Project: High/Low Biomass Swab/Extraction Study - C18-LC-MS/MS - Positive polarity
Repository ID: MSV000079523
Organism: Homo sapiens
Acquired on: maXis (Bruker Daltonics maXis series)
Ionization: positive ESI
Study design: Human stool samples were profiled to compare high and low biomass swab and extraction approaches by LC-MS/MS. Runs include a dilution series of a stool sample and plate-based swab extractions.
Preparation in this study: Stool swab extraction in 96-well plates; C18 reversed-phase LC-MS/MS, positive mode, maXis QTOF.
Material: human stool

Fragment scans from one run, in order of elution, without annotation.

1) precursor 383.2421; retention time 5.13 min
| MZ | Abundance |
| --- | --- |
| 99.085 | 71 |
| 105.033 | 38 |
| 139.078 | 37 |
| 193.122 | 72 |
| 207.138 | 49 |
| 291.195 | 78 |
| 292.193 | 39 |
| 313.099 | 38 |
| 343.193 | 52 |
| 365.233 | 100 |
| 366.235 | 59 |
| 367.255 | 41 |
| 381.187 | 59 |
| 383.247 | 94 |

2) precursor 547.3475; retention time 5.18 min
| MZ | Abundance |
| --- | --- |
| 99.047 | 49 |
| 125.095 | 77 |
| 157.097 | 58 |
| 171.103 | 60 |
| 189.112 | 100 |
| 207.151 | 47 |
| 245.136 | 52 |
| 359.244 | 56 |
| 388.243 | 86 |
| 404.217 | 50 |
| 497.334 | 55 |
| 511.323 | 64 |
| 529.339 | 90 |
| 529.373 | 51 |

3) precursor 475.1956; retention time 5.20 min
| MZ | Abundance |
| --- | --- |
| 105.033 | 21 |
| 117.091 | 29 |
| 149.060 | 100 |
| 150.064 | 14 |
| 163.078 | 9 |
| 163.113 | 9 |
| 193.086 | 28 |
| 194.088 | 13 |
| 265.104 | 15 |
| 341.100 | 21 |
| 342.112 | 9 |
| 387.141 | 9 |
| 423.178 | 9 |
| 473.239 | 9 |

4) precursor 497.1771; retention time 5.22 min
| MZ | Abundance |
| --- | --- |
| 95.083 | 9 |
| 114.091 | 12 |
| 125.097 | 9 |
| 129.056 | 12 |
| 135.118 | 10 |
| 163.114 | 14 |
| 207.134 | 9 |
| 233.080 | 10 |
| 381.094 | 13 |
| 459.307 | 10 |
| 461.290 | 8 |
| 477.273 | 8 |
| 479.289 | 13 |
| 497.179 | 100 |

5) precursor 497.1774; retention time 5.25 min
| MZ | Abundance |
| --- | --- |
| 123.078 | 13 |
| 135.081 | 14 |
| 143.109 | 15 |
| 163.112 | 12 |
| 233.081 | 11 |
| 237.113 | 11 |
| 261.117 | 11 |
| 277.072 | 12 |
| 291.195 | 17 |
| 295.224 | 14 |
| 461.328 | 10 |
| 477.322 | 10 |
| 479.300 | 13 |
| 497.177 | 100 |

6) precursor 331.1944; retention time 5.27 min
| MZ | Abundance |
| --- | --- |
| 95.084 | 52 |
| 120.090 | 41 |
| 126.103 | 37 |
| 127.108 | 42 |
| 131.038 | 36 |
| 153.092 | 49 |
| 155.108 | 51 |
| 189.114 | 39 |
| 193.157 | 36 |
| 203.075 | 42 |
| 277.220 | 45 |
| 295.230 | 51 |
| 313.183 | 61 |
| 331.190 | 100 |

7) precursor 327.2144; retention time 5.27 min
| MZ | Abundance |
| --- | --- |
| 111.080 | 72 |
| 119.088 | 68 |
| 121.106 | 56 |
| 140.116 | 100 |
| 149.073 | 56 |
| 156.071 | 58 |
| 161.137 | 83 |
| 207.140 | 85 |
| 223.138 | 58 |
| 251.162 | 63 |
| 272.172 | 72 |
| 291.194 | 61 |
| 325.192 | 83 |
| 325.232 | 57 |

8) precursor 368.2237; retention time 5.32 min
| MZ | Abundance |
| --- | --- |
| 91.053 | 8 |
| 105.071 | 8 |
| 180.991 | 11 |
| 185.026 | 10 |
| 213.056 | 6 |
| 293.213 | 7 |
| 327.200 | 61 |
| 328.202 | 14 |
| 329.197 | 8 |
| 343.190 | 8 |
| 345.159 | 8 |
| 345.211 | 100 |
| 346.210 | 20 |
| 347.209 | 10 |

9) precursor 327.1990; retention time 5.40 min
| MZ | Abundance |
| --- | --- |
| 85.063 | 36 |
| 91.054 | 28 |
| 105.068 | 26 |
| 107.083 | 35 |
| 117.092 | 23 |
| 185.028 | 44 |
| 231.229 | 49 |
| 254.221 | 36 |
| 269.172 | 26 |
| 309.207 | 30 |
| 309.243 | 26 |
| 310.263 | 27 |
| 311.214 | 26 |
| 327.202 | 100 |

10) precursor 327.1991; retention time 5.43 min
| MZ | Abundance |
| --- | --- |
| 85.101 | 16 |
| 99.079 | 21 |
| 107.087 | 18 |
| 109.102 | 20 |
| 123.078 | 17 |
| 135.113 | 20 |
| 185.025 | 23 |
| 199.040 | 17 |
| 209.119 | 17 |
| 248.256 | 18 |
| 265.211 | 18 |
| 308.190 | 21 |
| 309.238 | 34 |
| 327.199 | 100 |

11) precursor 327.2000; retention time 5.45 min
| MZ | Abundance |
| --- | --- |
| 95.087 | 17 |
| 105.070 | 25 |
| 125.096 | 20 |
| 167.102 | 19 |
| 171.010 | 19 |
| 185.029 | 26 |
| 191.108 | 14 |
| 199.039 | 18 |
| 251.124 | 15 |
| 289.184 | 15 |
| 294.280 | 15 |
| 311.222 | 18 |
| 325.235 | 21 |
| 327.200 | 100 |

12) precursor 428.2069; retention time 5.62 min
| MZ | Abundance |
| --- | --- |
| 99.078 | 5 |
| 114.092 | 100 |
| 115.093 | 13 |
| 141.090 | 4 |
| 149.060 | 16 |
| 349.298 | 4 |
| 426.159 | 7 |

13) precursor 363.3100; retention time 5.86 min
| MZ | Abundance |
| --- | --- |
| 89.060 | 80 |
| 103.040 | 30 |
| 107.072 | 30 |
| 114.135 | 26 |
| 133.084 | 54 |
| 151.102 | 24 |
| 163.075 | 33 |
| 183.163 | 27 |
| 187.096 | 31 |
| 195.129 | 25 |
| 207.068 | 36 |
| 250.193 | 27 |
| 315.111 | 25 |
| 363.311 | 100 |

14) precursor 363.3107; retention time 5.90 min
| MZ | Abundance |
| --- | --- |
| 89.061 | 27 |
| 115.097 | 18 |
| 127.152 | 18 |
| 133.086 | 32 |
| 151.096 | 17 |
| 159.111 | 18 |
| 177.113 | 27 |
| 195.121 | 33 |
| 196.131 | 18 |
| 267.177 | 15 |
| 342.159 | 15 |
| 346.201 | 16 |
| 355.170 | 17 |
| 363.310 | 100 |

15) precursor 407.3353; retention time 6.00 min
| MZ | Abundance |
| --- | --- |
| 81.032 | 28 |
| 97.101 | 23 |
| 133.086 | 32 |
| 143.109 | 28 |
| 149.095 | 28 |
| 183.147 | 27 |
| 191.104 | 23 |
| 195.138 | 26 |
| 239.147 | 40 |
| 240.980 | 27 |
| 255.135 | 23 |
| 333.262 | 23 |
| 391.308 | 36 |
| 407.335 | 100 |

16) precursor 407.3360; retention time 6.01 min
| MZ | Abundance |
| --- | --- |
| 89.059 | 56 |
| 95.083 | 41 |
| 99.047 | 44 |
| 107.074 | 39 |
| 133.085 | 100 |
| 141.163 | 51 |
| 153.093 | 39 |
| 169.192 | 40 |
| 187.132 | 46 |
| 215.171 | 46 |
| 239.149 | 84 |
| 335.280 | 56 |
| 405.176 | 55 |
| 407.339 | 88 |

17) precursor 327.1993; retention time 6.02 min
| MZ | Abundance |
| --- | --- |
| 86.101 | 36 |
| 91.052 | 35 |
| 99.934 | 37 |
| 149.062 | 57 |
| 163.078 | 49 |
| 171.011 | 37 |
| 185.029 | 64 |
| 195.057 | 36 |
| 213.055 | 36 |
| 303.159 | 36 |
| 307.267 | 55 |
| 325.275 | 59 |
| 325.323 | 39 |
| 327.198 | 100 |

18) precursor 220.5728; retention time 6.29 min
| MZ | Abundance |
| --- | --- |
| 105.033 | 100 |
| 106.038 | 15 |
| 151.153 | 13 |
| 152.201 | 11 |
| 160.988 | 34 |
| 161.991 | 12 |
| 163.077 | 20 |
| 179.001 | 32 |
| 179.027 | 12 |
| 180.003 | 11 |
| 188.085 | 11 |
| 197.013 | 16 |
| 209.065 | 55 |
| 215.020 | 18 |

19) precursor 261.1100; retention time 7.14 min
| MZ | Abundance |
| --- | --- |
| 97.063 | 6 |
| 113.067 | 8 |
| 123.125 | 8 |
| 139.071 | 9 |
| 164.983 | 7 |
| 170.198 | 5 |
| 185.068 | 7 |
| 186.115 | 7 |
| 187.148 | 8 |
| 193.166 | 6 |
| 203.182 | 8 |
| 216.141 | 7 |
| 225.139 | 6 |
| 261.113 | 100 |

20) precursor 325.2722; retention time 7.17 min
| MZ | Abundance |
| --- | --- |
| 83.084 | 7 |
| 90.039 | 7 |
| 95.087 | 13 |
| 121.101 | 7 |
| 123.116 | 6 |
| 124.128 | 7 |
| 133.101 | 7 |
| 151.151 | 7 |
| 153.095 | 6 |
| 212.163 | 7 |
| 293.709 | 8 |
| 307.264 | 8 |
| 308.269 | 16 |
| 325.270 | 100 |

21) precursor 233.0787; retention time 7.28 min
| MZ | Abundance |
| --- | --- |
| 87.046 | 7 |
| 105.068 | 6 |
| 117.051 | 6 |
| 123.118 | 9 |
| 163.101 | 6 |
| 169.115 | 7 |
| 172.096 | 16 |
| 173.101 | 13 |
| 174.053 | 5 |
| 177.164 | 9 |
| 209.039 | 8 |
| 215.017 | 6 |
| 217.159 | 6 |
| 233.079 | 100 |

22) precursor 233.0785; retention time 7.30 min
| MZ | Abundance |
| --- | --- |
| 81.077 | 8 |
| 87.044 | 9 |
| 107.063 | 6 |
| 136.120 | 4 |
| 158.085 | 8 |
| 172.094 | 16 |
| 173.105 | 5 |
| 173.128 | 7 |
| 177.095 | 8 |
| 203.184 | 10 |
| 212.856 | 6 |
| 218.024 | 6 |
| 227.001 | 12 |
| 233.079 | 100 |

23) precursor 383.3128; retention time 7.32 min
| MZ | Abundance |
| --- | --- |
| 157.106 | 5 |
| 160.126 | 4 |
| 204.180 | 7 |
| 220.169 | 4 |
| 227.123 | 4 |
| 267.206 | 5 |
| 273.150 | 4 |
| 338.370 | 5 |
| 344.686 | 6 |
| 366.343 | 5 |
| 377.084 | 5 |
| 381.349 | 10 |
| 381.385 | 7 |
| 383.312 | 100 |

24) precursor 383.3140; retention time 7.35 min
| MZ | Abundance |
| --- | --- |
| 107.081 | 5 |
| 137.106 | 6 |
| 145.104 | 7 |
| 189.117 | 4 |
| 191.176 | 5 |
| 265.256 | 5 |
| 269.140 | 5 |
| 325.200 | 4 |
| 338.341 | 6 |
| 364.322 | 6 |
| 367.368 | 4 |
| 379.028 | 5 |
| 381.389 | 8 |
| 383.313 | 100 |

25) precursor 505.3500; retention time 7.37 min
| MZ | Abundance |
| --- | --- |
| 143.004 | 4 |
| 145.097 | 3 |
| 191.180 | 3 |
| 261.110 | 6 |
| 338.169 | 5 |
| 355.328 | 4 |
| 377.191 | 3 |
| 427.343 | 4 |
| 456.318 | 3 |
| 496.333 | 3 |
| 502.378 | 4 |
| 503.340 | 8 |
| 503.378 | 5 |
| 505.351 | 100 |

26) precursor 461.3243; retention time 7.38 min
| MZ | Abundance |
| --- | --- |
| 99.083 | 5 |
| 119.997 | 5 |
| 182.027 | 5 |
| 271.241 | 5 |
| 285.195 | 5 |
| 383.311 | 5 |
| 397.346 | 6 |
| 425.339 | 15 |
| 441.366 | 8 |
| 443.355 | 6 |
| 459.266 | 8 |
| 459.340 | 6 |
| 459.381 | 9 |
| 461.325 | 100 |

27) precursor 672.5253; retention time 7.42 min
| MZ | Abundance |
| --- | --- |
| 133.086 | 62 |
| 141.161 | 41 |
| 153.167 | 39 |
| 154.086 | 40 |
| 222.136 | 41 |
| 265.166 | 40 |
| 289.255 | 57 |
| 293.208 | 58 |
| 351.217 | 69 |
| 355.239 | 42 |
| 655.497 | 51 |
| 668.093 | 40 |
| 669.447 | 39 |
| 672.526 | 100 |

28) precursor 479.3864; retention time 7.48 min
| MZ | Abundance |
| --- | --- |
| 133.083 | 18 |
| 177.113 | 45 |
| 283.181 | 16 |
| 284.184 | 17 |
| 325.705 | 15 |
| 385.315 | 19 |
| 397.335 | 47 |
| 401.335 | 22 |
| 443.351 | 100 |
| 444.357 | 15 |
| 461.360 | 55 |
| 462.364 | 31 |
| 465.383 | 16 |
| 477.288 | 18 |

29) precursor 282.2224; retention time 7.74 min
| MZ | Abundance |
| --- | --- |
| 81.072 | 9 |
| 101.060 | 9 |
| 109.099 | 7 |
| 153.132 | 7 |
| 161.127 | 6 |
| 165.070 | 7 |
| 178.169 | 7 |
| 210.125 | 12 |
| 211.136 | 12 |
| 221.224 | 7 |
| 224.142 | 8 |
| 245.229 | 7 |
| 265.139 | 6 |
| 282.222 | 100 |

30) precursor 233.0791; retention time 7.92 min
| MZ | Abundance |
| --- | --- |
| 87.050 | 14 |
| 109.101 | 20 |
| 147.116 | 11 |
| 158.088 | 11 |
| 172.023 | 13 |
| 172.095 | 63 |
| 173.099 | 12 |
| 174.076 | 10 |
| 174.097 | 14 |
| 179.107 | 12 |
| 186.078 | 11 |
| 222.969 | 10 |
| 226.205 | 18 |
| 233.079 | 100 |

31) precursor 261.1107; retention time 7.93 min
| MZ | Abundance |
| --- | --- |
| 123.046 | 5 |
| 131.902 | 5 |
| 177.090 | 9 |
| 178.129 | 6 |
| 186.110 | 6 |
| 188.090 | 4 |
| 200.133 | 8 |
| 204.087 | 6 |
| 204.118 | 6 |
| 205.108 | 5 |
| 218.133 | 8 |
| 221.979 | 7 |
| 227.163 | 3 |
| 261.111 | 100 |

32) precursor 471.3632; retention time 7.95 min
| MZ | Abundance |
| --- | --- |
| 89.061 | 15 |
| 95.084 | 17 |
| 155.108 | 10 |
| 191.181 | 10 |
| 217.194 | 17 |
| 245.236 | 13 |
| 299.254 | 10 |
| 313.272 | 21 |
| 425.330 | 10 |
| 435.364 | 14 |
| 455.367 | 18 |
| 469.333 | 32 |
| 469.361 | 21 |
| 471.363 | 100 |

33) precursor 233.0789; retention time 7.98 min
| MZ | Abundance |
| --- | --- |
| 87.043 | 6 |
| 115.074 | 7 |
| 159.086 | 6 |
| 172.096 | 30 |
| 174.071 | 4 |
| 176.118 | 5 |
| 186.102 | 5 |
| 189.098 | 6 |
| 191.111 | 6 |
| 193.077 | 7 |
| 206.140 | 4 |
| 214.143 | 5 |
| 217.118 | 6 |
| 233.079 | 100 |

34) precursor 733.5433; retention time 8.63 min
| MZ | Abundance |
| --- | --- |
| 108.087 | 13 |
| 117.091 | 13 |
| 175.134 | 30 |
| 204.153 | 12 |
| 233.171 | 24 |
| 291.210 | 19 |
| 337.105 | 9 |
| 349.253 | 12 |
| 365.145 | 15 |
| 729.993 | 11 |
| 730.492 | 9 |
| 730.549 | 13 |
| 731.511 | 22 |
| 733.544 | 100 |

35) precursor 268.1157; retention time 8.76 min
| MZ | Abundance |
| --- | --- |
| 83.084 | 13 |
| 87.042 | 17 |
| 99.121 | 18 |
| 101.057 | 18 |
| 107.083 | 16 |
| 127.099 | 19 |
| 135.053 | 15 |
| 172.096 | 38 |
| 186.114 | 80 |
| 187.121 | 22 |
| 249.144 | 18 |
| 251.203 | 16 |
| 252.083 | 14 |
| 268.114 | 100 |

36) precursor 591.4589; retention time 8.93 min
| MZ | Abundance |
| --- | --- |
| 116.115 | 20 |
| 117.091 | 32 |
| 135.090 | 16 |
| 144.936 | 17 |
| 225.180 | 15 |
| 274.153 | 15 |
| 283.147 | 14 |
| 307.184 | 17 |
| 315.136 | 15 |
| 335.226 | 15 |
| 349.304 | 14 |
| 363.056 | 17 |
| 589.438 | 36 |
| 591.456 | 100 |

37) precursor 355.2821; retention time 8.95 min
| MZ | Abundance |
| --- | --- |
| 173.937 | 14 |
| 179.128 | 17 |
| 183.133 | 15 |
| 185.138 | 14 |
| 254.180 | 13 |
| 279.306 | 14 |
| 285.138 | 14 |
| 285.285 | 15 |
| 293.289 | 14 |
| 311.269 | 12 |
| 324.329 | 12 |
| 353.288 | 14 |
| 353.355 | 30 |
| 355.281 | 100 |

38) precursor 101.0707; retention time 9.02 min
| MZ | Abundance |
| --- | --- |
| 99.984 | 3 |
| 101.070 | 100 |
| 101.091 | 29 |

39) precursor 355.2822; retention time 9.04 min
| MZ | Abundance |
| --- | --- |
| 111.114 | 11 |
| 165.054 | 11 |
| 168.836 | 10 |
| 172.103 | 17 |
| 184.068 | 9 |
| 186.061 | 12 |
| 207.140 | 12 |
| 218.086 | 9 |
| 284.275 | 9 |
| 311.739 | 10 |
| 323.227 | 9 |
| 353.164 | 17 |
| 353.357 | 32 |
| 355.283 | 100 |

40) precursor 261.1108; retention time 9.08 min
| MZ | Abundance |
| --- | --- |
| 102.066 | 4 |
| 145.092 | 4 |
| 177.098 | 3 |
| 183.090 | 3 |
| 184.130 | 4 |
| 204.135 | 3 |
| 207.143 | 3 |
| 210.141 | 3 |
| 219.120 | 4 |
| 222.100 | 3 |
| 243.136 | 4 |
| 245.140 | 4 |
| 245.227 | 3 |
| 261.111 | 100 |

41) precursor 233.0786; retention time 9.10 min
| MZ | Abundance |
| --- | --- |
| 76.036 | 6 |
| 86.097 | 4 |
| 87.042 | 7 |
| 109.078 | 4 |
| 130.065 | 4 |
| 163.081 | 5 |
| 165.059 | 5 |
| 172.101 | 6 |
| 173.104 | 6 |
| 190.097 | 4 |
| 191.085 | 5 |
| 216.105 | 4 |
| 217.132 | 4 |
| 233.080 | 100 |

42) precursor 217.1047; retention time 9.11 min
| MZ | Abundance |
| --- | --- |
| 115.065 | 10 |
| 136.086 | 11 |
| 141.094 | 18 |
| 145.074 | 18 |
| 157.069 | 9 |
| 158.080 | 29 |
| 158.981 | 12 |
| 159.074 | 9 |
| 176.086 | 13 |
| 177.098 | 13 |
| 177.116 | 16 |
| 186.110 | 10 |
| 201.118 | 15 |
| 217.102 | 100 |

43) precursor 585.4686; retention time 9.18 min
| MZ | Abundance |
| --- | --- |
| 109.097 | 4 |
| 144.083 | 4 |
| 157.014 | 4 |
| 157.104 | 4 |
| 165.116 | 4 |
| 215.145 | 4 |
| 227.206 | 4 |
| 268.126 | 5 |
| 317.175 | 4 |
| 337.107 | 5 |
| 338.112 | 7 |
| 411.355 | 4 |
| 583.455 | 6 |
| 585.469 | 100 |

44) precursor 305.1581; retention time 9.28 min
| MZ | Abundance |
| --- | --- |
| 113.063 | 12 |
| 120.084 | 11 |
| 145.092 | 13 |
| 157.099 | 11 |
| 164.906 | 8 |
| 179.959 | 9 |
| 197.190 | 13 |
| 207.126 | 11 |
| 212.241 | 9 |
| 239.045 | 9 |
| 249.135 | 8 |
| 276.165 | 11 |
| 303.132 | 12 |
| 305.156 | 100 |

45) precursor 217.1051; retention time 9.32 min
| MZ | Abundance |
| --- | --- |
| 82.941 | 13 |
| 90.981 | 12 |
| 126.057 | 19 |
| 154.071 | 14 |
| 158.083 | 15 |
| 159.098 | 17 |
| 161.112 | 17 |
| 172.096 | 11 |
| 174.097 | 15 |
| 188.137 | 14 |
| 199.178 | 18 |
| 200.831 | 25 |
| 201.102 | 12 |
| 217.106 | 100 |

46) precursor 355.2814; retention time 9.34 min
| MZ | Abundance |
| --- | --- |
| 98.106 | 11 |
| 172.094 | 10 |
| 181.134 | 10 |
| 216.003 | 12 |
| 252.112 | 12 |
| 283.177 | 11 |
| 286.149 | 12 |
| 300.197 | 11 |
| 310.319 | 11 |
| 315.175 | 10 |
| 320.253 | 10 |
| 321.279 | 12 |
| 353.354 | 27 |
| 355.282 | 100 |

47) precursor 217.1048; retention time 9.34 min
| MZ | Abundance |
| --- | --- |
| 80.947 | 33 |
| 90.991 | 24 |
| 158.083 | 38 |
| 163.089 | 26 |
| 167.058 | 26 |
| 169.884 | 23 |
| 173.070 | 39 |
| 174.137 | 34 |
| 176.079 | 21 |
| 177.098 | 14 |
| 178.216 | 9 |
| 200.082 | 25 |
| 200.119 | 27 |
| 217.104 | 100 |

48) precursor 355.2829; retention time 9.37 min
| MZ | Abundance |
| --- | --- |
| 127.087 | 10 |
| 182.155 | 12 |
| 216.129 | 12 |
| 221.073 | 11 |
| 242.216 | 10 |
| 283.167 | 8 |
| 293.174 | 8 |
| 298.364 | 13 |
| 308.158 | 13 |
| 310.862 | 10 |
| 338.343 | 9 |
| 353.303 | 9 |
| 353.356 | 31 |
| 355.280 | 100 |

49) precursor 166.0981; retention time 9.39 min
| MZ | Abundance |
| --- | --- |
| 80.948 | 17 |
| 82.027 | 13 |
| 87.042 | 16 |
| 105.032 | 10 |
| 108.063 | 15 |
| 124.064 | 12 |
| 124.087 | 51 |
| 125.092 | 19 |
| 126.092 | 14 |
| 135.048 | 7 |
| 140.003 | 9 |
| 166.101 | 100 |

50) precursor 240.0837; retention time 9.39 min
| MZ | Abundance |
| --- | --- |
| 87.050 | 28 |
| 95.083 | 30 |
| 114.129 | 36 |
| 137.071 | 27 |
| 142.164 | 29 |
| 151.143 | 31 |
| 158.083 | 29 |
| 163.077 | 26 |
| 164.082 | 29 |
| 169.091 | 45 |
| 172.098 | 100 |
| 177.132 | 23 |
| 179.117 | 40 |
| 240.084 | 68 |

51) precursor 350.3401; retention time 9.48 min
| MZ | Abundance |
| --- | --- |
| 109.098 | 13 |
| 151.089 | 10 |
| 158.961 | 12 |
| 251.118 | 15 |
| 279.156 | 10 |
| 283.163 | 10 |
| 287.135 | 11 |
| 307.220 | 11 |
| 310.126 | 10 |
| 321.322 | 14 |
| 333.298 | 13 |
| 333.349 | 11 |
| 348.216 | 11 |
| 350.341 | 100 |

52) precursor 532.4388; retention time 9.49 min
| MZ | Abundance |
| --- | --- |
| 89.003 | 39 |
| 102.070 | 52 |
| 106.999 | 41 |
| 143.013 | 100 |
| 177.127 | 43 |
| 204.055 | 58 |
| 261.028 | 45 |
| 329.214 | 80 |
| 334.162 | 45 |
| 347.221 | 45 |
| 489.811 | 42 |
| 515.411 | 74 |
| 516.409 | 50 |
| 530.371 | 50 |

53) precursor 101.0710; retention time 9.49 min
| MZ | Abundance |
| --- | --- |
| 101.071 | 100 |
| 101.109 | 39 |

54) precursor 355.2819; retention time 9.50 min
| MZ | Abundance |
| --- | --- |
| 170.153 | 13 |
| 172.096 | 13 |
| 184.887 | 9 |
| 234.043 | 10 |
| 249.055 | 10 |
| 250.064 | 12 |
| 269.169 | 11 |
| 283.187 | 11 |
| 310.827 | 8 |
| 331.309 | 11 |
| 336.350 | 18 |
| 353.221 | 9 |
| 353.351 | 20 |
| 355.284 | 100 |

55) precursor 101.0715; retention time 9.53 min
| MZ | Abundance |
| --- | --- |
| 100.074 | 40 |
| 100.946 | 34 |
| 101.070 | 100 |
| 101.086 | 37 |

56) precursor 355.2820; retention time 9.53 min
| MZ | Abundance |
| --- | --- |
| 135.005 | 7 |
| 157.132 | 8 |
| 253.155 | 7 |
| 256.156 | 10 |
| 271.117 | 6 |
| 284.175 | 7 |
| 311.343 | 7 |
| 337.280 | 6 |
| 341.182 | 10 |
| 353.154 | 6 |
| 353.199 | 7 |
| 353.288 | 7 |
| 353.356 | 18 |
| 355.284 | 100 |

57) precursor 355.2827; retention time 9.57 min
| MZ | Abundance |
| --- | --- |
| 135.120 | 13 |
| 143.116 | 12 |
| 155.018 | 11 |
| 194.082 | 13 |
| 200.068 | 10 |
| 223.100 | 9 |
| 294.145 | 10 |
| 303.221 | 10 |
| 309.207 | 10 |
| 336.289 | 11 |
| 337.227 | 11 |
| 353.191 | 9 |
| 353.274 | 15 |
| 355.283 | 100 |

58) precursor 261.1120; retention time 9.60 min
| MZ | Abundance |
| --- | --- |
| 83.938 | 91 |
| 90.978 | 77 |
| 146.855 | 61 |
| 163.063 | 56 |
| 169.084 | 39 |
| 207.143 | 78 |
| 211.874 | 100 |
| 218.106 | 71 |
| 218.156 | 39 |
| 219.112 | 47 |
| 236.801 | 47 |
| 244.117 | 57 |
| 245.168 | 65 |
| 254.748 | 66 |

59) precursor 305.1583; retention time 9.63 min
| MZ | Abundance |
| --- | --- |
| 85.098 | 14 |
| 121.097 | 18 |
| 145.090 | 16 |
| 172.101 | 15 |
| 176.976 | 14 |
| 199.155 | 15 |
| 200.136 | 16 |
| 200.868 | 17 |
| 235.747 | 24 |
| 236.107 | 15 |
| 246.231 | 17 |
| 269.871 | 17 |
| 303.141 | 31 |
| 305.158 | 100 |

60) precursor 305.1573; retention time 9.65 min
| MZ | Abundance |
| --- | --- |
| 198.104 | 8 |
| 202.856 | 15 |
| 235.194 | 8 |
| 246.160 | 6 |
| 249.103 | 5 |
| 249.146 | 7 |
| 262.833 | 8 |
| 302.354 | 4 |
| 303.129 | 2 |
| 303.155 | 8 |
| 305.157 | 100 |

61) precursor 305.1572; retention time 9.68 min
| MZ | Abundance |
| --- | --- |
| 89.061 | 10 |
| 113.038 | 7 |
| 153.107 | 7 |
| 165.929 | 11 |
| 185.127 | 8 |
| 189.021 | 7 |
| 191.940 | 13 |
| 237.094 | 7 |
| 244.122 | 5 |
| 265.149 | 6 |
| 289.288 | 8 |
| 303.145 | 7 |
| 305.156 | 100 |

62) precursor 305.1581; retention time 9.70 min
| MZ | Abundance |
| --- | --- |
| 90.979 | 10 |
| 100.910 | 10 |
| 107.069 | 7 |
| 146.083 | 9 |
| 151.092 | 8 |
| 195.077 | 9 |
| 220.066 | 8 |
| 245.968 | 11 |
| 247.117 | 7 |
| 262.112 | 8 |
| 264.163 | 11 |
| 303.131 | 11 |
| 303.143 | 8 |
| 305.157 | 100 |

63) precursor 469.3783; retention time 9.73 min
| MZ | Abundance |
| --- | --- |
| 87.043 | 15 |
| 110.071 | 15 |
| 180.995 | 20 |
| 255.113 | 15 |
| 261.122 | 16 |
| 262.154 | 15 |
| 281.120 | 17 |
| 284.809 | 15 |
| 287.172 | 25 |
| 288.225 | 16 |
| 337.107 | 15 |
| 466.147 | 15 |
| 467.403 | 25 |
| 469.377 | 100 |

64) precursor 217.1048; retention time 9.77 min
| MZ | Abundance |
| --- | --- |
| 80.946 | 10 |
| 90.974 | 7 |
| 90.998 | 14 |
| 101.058 | 12 |
| 110.071 | 8 |
| 143.083 | 8 |
| 148.985 | 9 |
| 158.080 | 12 |
| 173.070 | 11 |
| 174.126 | 9 |
| 176.133 | 13 |
| 177.132 | 8 |
| 189.108 | 12 |
| 217.106 | 100 |

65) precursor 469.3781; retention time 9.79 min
| MZ | Abundance |
| --- | --- |
| 129.108 | 11 |
| 135.030 | 8 |
| 182.134 | 11 |
| 182.158 | 8 |
| 199.087 | 8 |
| 200.957 | 14 |
| 251.172 | 10 |
| 282.147 | 8 |
| 287.175 | 17 |
| 298.965 | 8 |
| 340.972 | 9 |
| 467.365 | 17 |
| 467.404 | 17 |
| 469.381 | 100 |

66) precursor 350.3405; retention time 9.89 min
| MZ | Abundance |
| --- | --- |
| 90.974 | 13 |
| 151.100 | 13 |
| 184.141 | 13 |
| 217.083 | 12 |
| 226.952 | 14 |
| 240.234 | 15 |
| 283.151 | 12 |
| 289.140 | 12 |
| 305.253 | 13 |
| 319.308 | 12 |
| 321.336 | 16 |
| 326.223 | 11 |
| 348.172 | 11 |
| 350.343 | 100 |

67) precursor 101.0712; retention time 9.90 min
| MZ | Abundance |
| --- | --- |
| 100.077 | 3 |
| 100.507 | 12 |
| 101.071 | 100 |
| 101.094 | 16 |
| 101.154 | 7 |

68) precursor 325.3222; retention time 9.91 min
| MZ | Abundance |
| --- | --- |
| 95.060 | 49 |
| 112.124 | 27 |
| 125.145 | 38 |
| 169.192 | 33 |
| 177.127 | 27 |
| 197.953 | 31 |
| 199.183 | 32 |
| 225.198 | 27 |
| 256.261 | 43 |
| 278.158 | 32 |
| 307.193 | 34 |
| 323.188 | 34 |
| 323.310 | 29 |
| 325.325 | 100 |

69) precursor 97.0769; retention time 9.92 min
| MZ | Abundance |
| --- | --- |
| 96.045 | 13 |
| 96.924 | 13 |
| 97.076 | 100 |

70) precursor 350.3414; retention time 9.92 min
| MZ | Abundance |
| --- | --- |
| 79.111 | 10 |
| 95.085 | 10 |
| 123.115 | 11 |
| 125.134 | 15 |
| 129.104 | 11 |
| 185.103 | 12 |
| 212.204 | 10 |
| 237.217 | 10 |
| 238.232 | 11 |
| 304.262 | 11 |
| 307.214 | 15 |
| 321.312 | 11 |
| 336.325 | 12 |
| 350.343 | 100 |

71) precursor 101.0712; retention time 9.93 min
| MZ | Abundance |
| --- | --- |
| 98.008 | 9 |
| 101.072 | 100 |

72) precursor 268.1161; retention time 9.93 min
| MZ | Abundance |
| --- | --- |
| 87.044 | 24 |
| 101.063 | 21 |
| 123.114 | 24 |
| 172.096 | 71 |
| 184.900 | 23 |
| 186.075 | 19 |
| 186.114 | 100 |
| 194.074 | 20 |
| 208.100 | 19 |
| 209.137 | 22 |
| 249.043 | 32 |
| 249.148 | 21 |
| 250.102 | 22 |
| 268.117 | 74 |

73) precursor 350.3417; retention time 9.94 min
| MZ | Abundance |
| --- | --- |
| 98.104 | 10 |
| 107.090 | 10 |
| 111.078 | 11 |
| 129.104 | 11 |
| 149.131 | 11 |
| 151.100 | 10 |
| 210.055 | 10 |
| 216.925 | 11 |
| 226.944 | 10 |
| 290.166 | 13 |
| 292.273 | 11 |
| 303.192 | 10 |
| 333.313 | 11 |
| 350.343 | 100 |

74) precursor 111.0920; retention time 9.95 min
| MZ | Abundance |
| --- | --- |
| 90.041 | 5 |
| 111.092 | 100 |

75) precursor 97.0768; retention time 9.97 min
| MZ | Abundance |
| --- | --- |
| 97.076 | 100 |

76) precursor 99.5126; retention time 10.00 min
| MZ | Abundance |
| --- | --- |
| 74.935 | 5 |
| 77.001 | 5 |
| 77.997 | 6 |
| 78.998 | 17 |
| 79.996 | 6 |
| 80.993 | 6 |
| 84.996 | 6 |
| 87.003 | 21 |
| 88.004 | 81 |
| 89.001 | 20 |
| 93.960 | 5 |
| 96.012 | 5 |
| 97.010 | 100 |
| 98.007 | 42 |
